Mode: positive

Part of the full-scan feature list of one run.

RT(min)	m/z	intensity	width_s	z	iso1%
15.75	282.295	2.3e1	7	-	-
15.76	245.897	2.3e1	23	-	-
15.76	715.254	2.1e1	10	-	-
15.81	570.503	2.3e1	12	-	-
15.83	484.430	3.8e1	15	-	-
15.85	406.954	3.7e1	5	-	-
15.85	147.943	3.3e1	40	-	-
15.87	408.950	5.4e1	8	-	-
15.87	143.971	2.8e1	12	-	-
15.88	410.953	2.8e1	9	-	-
15.88	395.238	2.1e1	9	-	-
15.92	138.986	2.1e1	13	-	-
15.93	536.199	3.0e1	24	-	-
15.95	149.943	3.1e1	9	-	-
15.95	339.371	2.7e1	8	-	-
15.98	102.097	3.0e1	30	-	-
16.04	284.310	1.9e2	6	-	-
16.04	149.942	3.2e1	36	-	-
16.07	536.201	3.0e1	23	-	-
16.10	310.329	1.9e2	5	1	26
16.15	391.308	2.3e1	6	-	-
16.21	115.976	2.2e1	8	-	-
16.22	147.942	3.9e1	37	-	-
16.34	628.225	2.6e1	7	-	-
16.36	101.077	1.9e2	104	-	-
16.49	170.107	2.1e1	19	-	-
16.75	391.306	1.0e2	5	1	24
16.92	610.221	5.7e1	12	-	-
16.92	611.220	3.8e1	8	-	-
16.94	612.219	2.5e1	6	-	-
17.07	536.197	1.5e2	6	-	-
17.07	149.942	2.6e1	16	-	-
17.09	338.362	1.1e2	4	-	-
17.09	228.209	5.0e1	5	-	-
17.11	144.994	2.1e1	12	-	-
17.24	144.993	2.6e1	10	-	-
17.60	102.134	4.6e1	7	-	-
17.62	102.098	6.7e1	9	-	-
17.65	147.944	2.4e1	5	-	-
17.82	133.986	2.4e2	4	-	-
